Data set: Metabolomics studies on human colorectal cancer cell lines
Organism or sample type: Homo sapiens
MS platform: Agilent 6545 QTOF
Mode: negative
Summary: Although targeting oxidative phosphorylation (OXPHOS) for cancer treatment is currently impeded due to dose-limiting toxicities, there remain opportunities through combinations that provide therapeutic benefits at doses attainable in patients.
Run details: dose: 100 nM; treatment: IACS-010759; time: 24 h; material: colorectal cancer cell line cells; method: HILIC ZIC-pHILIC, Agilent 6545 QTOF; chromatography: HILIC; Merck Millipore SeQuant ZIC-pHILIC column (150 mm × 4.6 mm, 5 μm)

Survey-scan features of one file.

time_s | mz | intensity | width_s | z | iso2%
341 | 60.010 | 2.5e3 | 82 | - | -
343 | 257.084 | 3.2e3 | 17 | - | -
344 | 172.958 | 3.4e3 | 42 | - | -
345 | 164.035 | 3.6e3 | 50 | - | -
348 | 253.017 | 3.4e3 | 29 | - | -
349 | 172.990 | 4.8e3 | 70 | - | -
350 | 247.458 | 4.0e3 | 4 | - | -
350 | 208.025 | 2.7e3 | 64 | - | -
350 | 250.977 | 2.7e3 | 20 | - | -
350 | 265.147 | 2.3e3 | 38 | - | -
350 | 433.067 | 2.2e3 | 144 | - | -
351 | 120.053 | 5.7e3 | 3 | - | -
351 | 138.941 | 2.2e3 | 57 | - | -
352 | 325.204 | 4.1e3 | 39 | - | -
354 | 435.106 | 9.5e3 | 8 | - | -
354 | 766.567 | 2.3e3 | 7 | - | -
356 | 418.099 | 5.0e3 | 10 | - | -
356 | 245.918 | 2.2e3 | 116 | - | -
357 | 220.936 | 2.7e3 | 99 | - | -
358 | 342.026 | 5.8e3 | 91 | - | -
358 | 252.034 | 1.0e4 | 74 | - | -
359 | 394.998 | 3.9e3 | 20 | - | -
360 | 250.980 | 2.2e3 | 4 | - | -
361 | 435.104 | 1.1e4 | 3 | - | -
362 | 560.900 | 4.1e3 | 21 | - | -
364 | 253.017 | 3.8e3 | 20 | - | -
364 | 544.992 | 3.3e3 | 8 | - | -
365 | 250.978 | 3.0e3 | 5 | - | -
365 | 164.999 | 2.3e3 | 16 | - | -
367 | 297.173 | 2.3e3 | 11 | - | -
369 | 120.053 | 6.2e3 | 7 | - | -
371 | 471.966 | 3.3e3 | 21 | - | -
372 | 331.001 | 2.4e3 | 40 | - | -
373 | 436.087 | 6.8e3 | 93 | - | -
373 | 108.997 | 3.1e3 | 30 | - | -
375 | 281.003 | 3.3e3 | 56 | - | -
376 | 233.039 | 3.0e3 | 125 | - | -
377 | 394.998 | 4.5e3 | 18 | - | -
377 | 344.041 | 3.3e3 | 80 | - | -
377 | 339.221 | 2.5e3 | 24 | - | -
379 | 198.971 | 2.2e3 | 49 | - | -
380 | 293.196 | 2.9e3 | 14 | - | -
383 | 247.458 | 4.7e3 | 10 | - | -
383 | 95.980 | 2.4e3 | 20 | - | -
383 | 190.052 | 2.4e3 | 16 | - | -
384 | 560.902 | 3.8e3 | 3 | - | -
384 | 391.093 | 2.4e3 | 95 | - | -
385 | 416.112 | 5.0e3 | 54 | - | -
385 | 544.992 | 3.7e3 | 9 | - | -
387 | 108.999 | 2.8e3 | 6 | - | -
390 | 250.978 | 3.0e3 | 19 | - | -
390 | 108.997 | 2.7e3 | 15 | - | -
390 | 98.956 | 2.7e3 | 52 | - | -
390 | 326.051 | 2.4e3 | 71 | - | -
392 | 373.083 | 4.7e3 | 132 | - | -
392 | 471.967 | 3.9e3 | 5 | - | -
392 | 764.519 | 2.4e3 | 7 | - | -
393 | 250.980 | 3.9e3 | 34 | - | -
393 | 189.031 | 3.7e3 | 116 | - | -
393 | 329.114 | 3.0e3 | 268 | - | -
394 | 331.001 | 2.9e3 | 10 | - | -
394 | 352.097 | 7.3e3 | 14 | - | -
394 | 848.637 | 3.6e3 | 6 | - | -
394 | 766.567 | 3.2e3 | 31 | - | -
394 | 373.104 | 2.6e3 | 72 | - | -
395 | 418.099 | 5.7e3 | 7 | - | -
395 | 297.172 | 3.2e3 | 23 | - | -
395 | 255.087 | 2.2e3 | 59 | - | -
396 | 342.047 | 2.9e3 | 18 | - | -
398 | 544.992 | 4.1e3 | 11 | - | -
398 | 372.098 | 2.9e3 | 85 | - | -
400 | 469.944 | 3.3e3 | 295 | - | -
400 | 767.540 | 2.6e3 | 31 | - | -
401 | 560.899 | 3.9e3 | 6 | - | -
401 | 380.999 | 2.2e3 | 24 | - | -
403 | 251.030 | 3.0e3 | 94 | - | -
404 | 283.264 | 1.1e4 | 63 | - | -
404 | 416.111 | 5.7e3 | 26 | - | -
404 | 255.252 | 5.1e3 | 61 | - | -
404 | 247.457 | 4.8e3 | 5 | - | -
404 | 347.103 | 2.5e3 | 82 | - | -
406 | 283.283 | 5.4e3 | 58 | - | -
406 | 250.976 | 3.6e3 | 9 | - | -
406 | 108.020 | 3.5e3 | 34 | - | -
408 | 199.006 | 3.2e3 | 39 | - | -
408 | 183.012 | 2.3e3 | 9 | - | -
408 | 998.015 | 2.4e3 | 68 | - | -
408 | 108.996 | 2.3e3 | 10 | - | -
409 | 135.971 | 1.1e4 | 43 | - | -
410 | 419.079 | 2.5e3 | 123 | - | -
410 | 494.969 | 1.0e4 | 517 | - | -
410 | 325.205 | 6.7e3 | 58 | - | -
410 | 847.586 | 3.3e3 | 96 | - | -
411 | 848.633 | 3.9e3 | 11 | - | -
411 | 988.012 | 2.2e3 | 42 | - | -
412 | 281.003 | 4.6e3 | 26 | - | -
412 | 100.961 | 2.2e3 | 15 | - | -
413 | 247.462 | 4.9e3 | 4 | - | -
413 | 154.087 | 3.2e3 | 32 | - | -
413 | 135.985 | 6.6e3 | 40 | - | -
413 | 434.123 | 3.3e3 | 4 | - | -
413 | 765.566 | 2.7e3 | 27 | - | -
413 | 256.236 | 2.4e3 | 39 | - | -
414 | 120.053 | 6.2e3 | 17 | - | -
414 | 430.973 | 3.4e3 | 64 | - | -
415 | 331.001 | 3.3e3 | 17 | - | -
415 | 293.196 | 4.0e3 | 26 | - | -
415 | 994.935 | 2.4e3 | 179 | - | -
415 | 379.931 | 2.3e3 | 16 | - | -
415 | 380.999 | 2.2e3 | 8 | - | -
416 | 434.099 | 6.1e3 | 86 | - | -
416 | 394.998 | 5.2e3 | 39 | - | -
416 | 1171.979 | 2.4e3 | 99 | - | -
417 | 436.109 | 2.4e3 | 5 | - | -
417 | 255.232 | 9.1e3 | 74 | - | -
417 | 326.187 | 3.8e3 | 40 | - | -
417 | 265.148 | 3.5e3 | 76 | - | -
419 | 180.989 | 9.0e3 | 74 | - | -
419 | 480.970 | 2.5e3 | 54 | - | -
419 | 195.004 | 5.2e3 | 51 | - | -
419 | 181.006 | 4.6e3 | 72 | - | -
419 | 594.989 | 3.7e3 | 13 | - | -
419 | 144.992 | 3.1e3 | 24 | - | -
419 | 262.988 | 2.6e3 | 244 | - | -
419 | 284.267 | 2.5e3 | 45 | - | -
420 | 444.973 | 1.0e4 | 681 | - | -
420 | 295.002 | 3.8e3 | 46 | - | -
421 | 244.985 | 9.5e3 | 68 | - | -
422 | 311.188 | 7.4e3 | 78 | - | -
422 | 985.001 | 5.4e3 | 718 | - | -
422 | 828.990 | 3.1e3 | 728 | - | -
422 | 302.928 | 2.7e3 | 68 | - | -
422 | 60.994 | 2.5e3 | 22 | - | -
423 | 644.987 | 2.9e3 | 15 | - | -
423 | 139.999 | 2.2e3 | 25 | - | -
423 | 90.010 | 1.0e4 | 90 | - | -
423 | 194.988 | 9.6e3 | 56 | - | -
423 | 847.643 | 2.9e3 | 67 | - | -
423 | 373.103 | 2.5e3 | 15 | - | -
424 | 416.089 | 1.1e4 | 104 | - | -
424 | 344.978 | 9.7e3 | 570 | - | -
424 | 807.991 | 3.1e3 | 722 | - | -
424 | 96.009 | 2.5e3 | 14 | - | -
425 | 164.984 | 8.6e3 | 39 | - | -
425 | 163.987 | 4.0e3 | 27 | - | -
425 | 165.000 | 3.9e3 | 21 | - | -
425 | 331.001 | 3.4e3 | 30 | - | -
425 | 240.160 | 2.5e3 | 34 | - | -
425 | 114.949 | 2.3e3 | 6 | - | -
425 | 164.003 | 2.2e3 | 17 | - | -
425 | 130.993 | 8.3e3 | 44 | - | -
425 | 294.982 | 6.6e3 | 128 | - | -
425 | 258.921 | 6.5e3 | 27 | - | -
425 | 297.153 | 6.0e3 | 57 | - | -
425 | 131.007 | 4.7e3 | 45 | - | -
425 | 339.221 | 4.2e3 | 47 | - | -
425 | 114.936 | 3.5e3 | 9 | - | -
425 | 258.940 | 3.0e3 | 9 | - | -
426 | 498.952 | 9.1e3 | 42 | - | -
426 | 339.199 | 7.9e3 | 70 | - | -
426 | 247.461 | 5.3e3 | 9 | - | -
426 | 599.156 | 3.1e3 | 74 | - | -
427 | 198.954 | 7.8e3 | 18 | - | -
427 | 112.985 | 5.4e3 | 17 | - | -
427 | 498.978 | 3.9e3 | 32 | - | -
427 | 312.171 | 3.4e3 | 39 | - | -
427 | 876.628 | 2.4e3 | 40 | - | -
427 | 876.678 | 2.3e3 | 27 | - | -
427 | 380.999 | 2.2e3 | 22 | - | -
427 | 197.957 | 2.2e3 | 9 | - | -
427 | 850.605 | 2.2e3 | 18 | - | -
427 | 987.011 | 7.8e3 | 71 | - | -
427 | 325.205 | 7.2e3 | 15 | - | -
427 | 198.971 | 4.1e3 | 19 | - | -
427 | 94.005 | 3.7e3 | 32 | - | -
427 | 806.586 | 3.5e3 | 56 | 1 | -
427 | 793.548 | 2.6e3 | 75 | - | -
427 | 1007.000 | 2.3e3 | 289 | - | -
428 | 280.983 | 1.0e4 | 74 | - | -
428 | 330.980 | 7.0e3 | 83 | - | -
428 | 380.976 | 5.0e3 | 56 | - | -
428 | 848.634 | 4.9e3 | 5 | 1 | -
428 | 111.000 | 3.6e3 | 83 | - | -
428 | 242.961 | 3.0e3 | 44 | - | -
428 | 112.999 | 3.0e3 | 21 | - | -
428 | 380.904 | 2.4e3 | 59 | - | -
429 | 394.975 | 1.1e4 | 792 | - | -
429 | 544.966 | 8.8e3 | 507 | - | -
429 | 239.158 | 6.4e3 | 59 | - | -
429 | 444.996 | 5.4e3 | 11 | - | -
429 | 394.998 | 5.2e3 | 17 | - | -
429 | 245.004 | 5.2e3 | 53 | - | -
429 | 260.128 | 4.2e3 | 7 | - | -
429 | 944.939 | 2.9e3 | 105 | - | -
429 | 379.931 | 2.3e3 | 29 | - | -
429 | 111.013 | 2.3e3 | 53 | - | -
429 | 115.076 | 7.8e3 | 7 | - | -
429 | 388.990 | 7.0e3 | 9 | - | -
429 | 375.029 | 6.9e3 | 6 | 1 | -
429 | 231.004 | 6.6e3 | 82 | - | -
429 | 281.003 | 5.4e3 | 24 | - | -
429 | 141.924 | 3.6e3 | 31 | - | -
429 | 149.994 | 2.5e3 | 45 | - | -
429 | 240.142 | 2.4e3 | 14 | - | -
430 | 227.130 | 1.0e4 | 4 | - | -
430 | 66.010 | 8.0e3 | 36 | - | -
430 | 202.108 | 7.9e3 | 3 | - | -
430 | 341.181 | 7.4e3 | 7 | - | -
430 | 156.005 | 7.4e3 | 3 | - | -
430 | 143.035 | 7.2e3 | 3 | - | -
430 | 115.040 | 7.1e3 | 3 | - | -
430 | 227.148 | 6.6e3 | 4 | - | -
430 | 729.086 | 6.0e3 | 3 | - | -
430 | 143.071 | 5.1e3 | 3 | - | -
430 | 241.143 | 4.9e3 | 4 | - | -
430 | 172.986 | 4.5e3 | 3 | - | -
430 | 115.090 | 4.5e3 | 5 | - | -
430 | 115.053 | 4.4e3 | 3 | - | -
430 | 196.028 | 4.4e3 | 7 | - | -
430 | 235.170 | 4.1e3 | 3 | - | -
430 | 147.043 | 3.9e3 | 5 | - | -
430 | 156.020 | 3.9e3 | 3 | - | -
430 | 375.052 | 3.7e3 | 5 | - | -
430 | 202.126 | 3.6e3 | 3 | - | -
430 | 66.020 | 3.5e3 | 43 | - | -
430 | 397.198 | 3.5e3 | 3 | - | -
430 | 83.062 | 3.3e3 | 3 | - | -
430 | 372.091 | 3.1e3 | 7 | - | -
430 | 152.986 | 3.1e3 | 3 | - | -
430 | 261.133 | 3.1e3 | 4 | - | -
430 | 255.087 | 2.9e3 | 9 | - | -
430 | 199.097 | 2.8e3 | 4 | - | -
430 | 155.072 | 2.7e3 | 3 | - | -
430 | 359.169 | 2.6e3 | 3 | - | -
430 | 159.065 | 2.5e3 | 4 | - | -
430 | 260.148 | 2.3e3 | 7 | - | -
430 | 241.162 | 2.2e3 | 3 | - | -
430 | 271.078 | 2.2e3 | 3 | - | -
431 | 171.030 | 1.0e4 | 4 | - | -
431 | 143.021 | 9.9e3 | 3 | - | -
431 | 187.061 | 9.1e3 | 4 | - | -
431 | 188.109 | 8.9e3 | 3 | - | -
431 | 220.065 | 8.6e3 | 3 | - | -
431 | 203.091 | 8.6e3 | 3 | - | -
431 | 303.166 | 8.5e3 | 4 | - | -
431 | 99.021 | 8.1e3 | 4 | - | -
431 | 173.081 | 8.1e3 | 4 | - | -
431 | 192.067 | 8.0e3 | 3 | - | -
431 | 694.340 | 7.7e3 | 4 | 1 | -
431 | 158.082 | 7.0e3 | 3 | - | -
431 | 117.056 | 6.7e3 | 3 | - | -
431 | 156.996 | 6.6e3 | 3 | - | -
431 | 171.065 | 6.2e3 | 4 | - | -
431 | 83.050 | 6.0e3 | 4 | - | -
431 | 127.053 | 5.9e3 | 3 | - | -
431 | 245.102 | 5.8e3 | 4 | - | -
431 | 229.107 | 5.7e3 | 3 | - | -
431 | 289.150 | 5.6e3 | 3 | - | -
431 | 201.076 | 5.6e3 | 4 | - | -
431 | 344.999 | 5.6e3 | 518 | - | -
431 | 133.087 | 5.5e3 | 3 | - | -
431 | 236.094 | 5.3e3 | 3 | - | -
431 | 185.046 | 5.1e3 | 3 | - | -
431 | 290.992 | 4.9e3 | 3 | - | -
431 | 243.124 | 4.7e3 | 4 | - | -
431 | 101.061 | 4.6e3 | 3 | - | -
431 | 203.110 | 4.5e3 | 3 | - | -
431 | 215.093 | 4.5e3 | 5 | - | -
431 | 231.086 | 4.5e3 | 5 | - | -
431 | 131.035 | 4.5e3 | 4 | - | -
431 | 317.159 | 4.5e3 | 5 | - | -
431 | 220.084 | 4.5e3 | 3 | - | -
431 | 157.051 | 4.5e3 | 5 | - | -
431 | 187.076 | 4.1e3 | 3 | - | -
431 | 79.958 | 4.0e3 | 5 | - | -
431 | 356.051 | 4.0e3 | 4 | - | -
431 | 213.076 | 4.0e3 | 5 | - | -
431 | 300.119 | 3.9e3 | 5 | - | -
431 | 87.008 | 3.9e3 | 18 | - | -
431 | 259.117 | 3.9e3 | 6 | - | -
431 | 257.137 | 3.8e3 | 3 | - | -
431 | 233.102 | 3.8e3 | 4 | - | -
431 | 161.082 | 3.8e3 | 3 | - | -
431 | 141.056 | 3.7e3 | 3 | - | -
431 | 185.081 | 3.6e3 | 3 | - | -
431 | 309.101 | 3.5e3 | 4 | - | -
431 | 89.025 | 3.3e3 | 4 | - | -
431 | 265.119 | 3.3e3 | 4 | - | -
431 | 199.060 | 3.3e3 | 4 | - | -
431 | 153.032 | 3.2e3 | 3 | - | -
431 | 243.086 | 3.2e3 | 3 | - | -
431 | 96.960 | 3.1e3 | 3 | - | -
431 | 211.097 | 3.0e3 | 4 | - | -
431 | 257.101 | 3.0e3 | 5 | - | -
431 | 148.043 | 2.9e3 | 3 | - | -
431 | 1030.350 | 2.9e3 | 5 | - | -
431 | 285.132 | 2.8e3 | 3 | - | -
431 | 344.150 | 2.7e3 | 3 | - | -
431 | 301.127 | 2.7e3 | 3 | - | -
431 | 287.148 | 2.7e3 | 3 | - | -
431 | 175.097 | 2.6e3 | 4 | - | -
431 | 143.085 | 2.6e3 | 3 | - | -
431 | 333.155 | 2.5e3 | 3 | - | -
431 | 301.162 | 2.5e3 | 3 | - | -
431 | 269.138 | 2.5e3 | 3 | - | -
431 | 323.112 | 2.4e3 | 4 | - | -
431 | 480.969 | 2.3e3 | 108 | - | -
431 | 315.143 | 2.3e3 | 3 | - | -
431 | 241.073 | 2.3e3 | 3 | - | -
431 | 317.124 | 2.2e3 | 3 | - | -
431 | 124.991 | 1.1e4 | 4 | - | -
431 | 173.061 | 9.8e3 | 4 | - | -
431 | 174.023 | 8.1e3 | 5 | - | -
431 | 186.130 | 7.6e3 | 4 | - | -
431 | 189.094 | 7.4e3 | 4 | - | -
431 | 129.069 | 6.3e3 | 5 | - | -
431 | 125.004 | 5.3e3 | 4 | - | -
431 | 217.107 | 4.5e3 | 5 | - | -
431 | 174.042 | 4.4e3 | 3 | - | -
431 | 495.211 | 4.3e3 | 4 | - | -
431 | 187.115 | 3.6e3 | 3 | - | -
431 | 345.153 | 3.3e3 | 4 | - | -
431 | 296.081 | 3.2e3 | 3 | - | -
431 | 331.139 | 3.0e3 | 4 | - | -
431 | 142.052 | 2.9e3 | 3 | - | -
431 | 215.111 | 2.6e3 | 4 | - | -
431 | 118.016 | 2.6e3 | 32 | - | -
431 | 219.087 | 2.5e3 | 5 | - | -
431 | 183.065 | 2.5e3 | 9 | - | -
431 | 319.138 | 2.4e3 | 3 | - | -
431 | 130.033 | 2.4e3 | 3 | - | -
431 | 300.142 | 2.4e3 | 5 | - | -
431 | 154.051 | 2.2e3 | 3 | - | -
432 | 251.104 | 3.7e3 | 15 | - | -
432 | 251.123 | 2.5e3 | 17 | - | -
434 | 250.980 | 2.7e3 | 5 | - | -
435 | 218.106 | 2.4e3 | 5 | - | -
438 | 120.053 | 6.0e3 | 13 | - | -
442 | 250.979 | 2.7e3 | 18 | - | -
442 | 560.899 | 7.5e3 | 12 | - | -
443 | 258.940 | 3.2e3 | 24 | - | -
444 | 248.023 | 3.6e3 | 5 | - | -
444 | 217.082 | 2.4e3 | 16 | - | -
444 | 419.079 | 2.5e3 | 47 | - | -
445 | 111.000 | 2.2e3 | 7 | - | -
446 | 247.458 | 4.0e3 | 15 | - | -
446 | 444.997 | 3.8e3 | 11 | - | -
450 | 373.103 | 2.4e3 | 11 | - | -
451 | 418.099 | 5.1e3 | 22 | - | -
451 | 389.080 | 2.5e3 | 9 | - | -
451 | 295.003 | 2.4e3 | 5 | - | -
454 | 95.981 | 2.5e3 | 27 | - | -
454 | 137.035 | 3.1e3 | 18 | - | -
454 | 344.063 | 2.2e3 | 5 | - | -
455 | 250.976 | 2.6e3 | 24 | - | -
455 | 251.030 | 2.4e3 | 57 | - | -
455 | 96.978 | 2.2e3 | 8 | - | -
456 | 494.995 | 3.5e3 | 8 | - | -
457 | 112.015 | 6.1e3 | 70 | - | -
457 | 436.110 | 3.3e3 | 26 | - | -
457 | 434.123 | 2.4e3 | 15 | - | -
458 | 253.017 | 2.7e3 | 19 | - | -
459 | 191.100 | 1.1e4 | 28 | - | -
459 | 189.032 | 2.8e3 | 26 | - | -
459 | 139.999 | 2.7e3 | 22 | - | -
460 | 444.996 | 3.8e3 | 35 | - | -
461 | 80.965 | 2.6e3 | 24 | - | -
462 | 133.991 | 1.1e4 | 22 | - | -
462 | 134.006 | 5.7e3 | 20 | - | -
463 | 394.997 | 4.1e3 | 24 | - | -
463 | 242.961 | 2.3e3 | 49 | - | -
463 | 188.035 | 7.9e3 | 26 | - | -
463 | 120.053 | 5.4e3 | 17 | - | -
463 | 177.022 | 3.4e3 | 16 | - | -
464 | 188.052 | 4.3e3 | 33 | - | -
464 | 281.003 | 4.0e3 | 32 | - | -
464 | 247.461 | 3.6e3 | 6 | - | -
465 | 81.046 | 2.2e3 | 20 | - | -
465 | 144.045 | 4.0e3 | 24 | - | -
467 | 220.936 | 3.2e3 | 76 | - | -
468 | 416.111 | 4.4e3 | 13 | - | -
470 | 169.098 | 2.4e3 | 120 | - | -
471 | 168.082 | 7.7e3 | 20 | - | -
471 | 560.899 | 7.5e3 | 7 | - | -
471 | 352.098 | 6.9e3 | 27 | - | -
471 | 247.452 | 3.8e3 | 5 | - | -
471 | 187.109 | 3.3e3 | 42 | - | -
471 | 191.017 | 2.3e3 | 7 | - | -
472 | 112.028 | 2.9e3 | 68 | - | -
472 | 380.904 | 2.4e3 | 40 | - | -
473 | 189.034 | 3.6e3 | 10 | - | -
473 | 350.018 | 2.3e3 | 21 | - | -
475 | 562.899 | 3.9e3 | 5 | - | -
475 | 150.056 | 2.5e3 | 22 | - | -
476 | 245.917 | 2.9e3 | 30 | - | -
477 | 60.993 | 2.4e3 | 121 | - | -
479 | 594.989 | 2.4e3 | 12 | - | -
481 | 252.034 | 9.1e3 | 134 | - | -
481 | 394.998 | 4.2e3 | 16 | - | -
481 | 436.110 | 3.6e3 | 4 | - | -
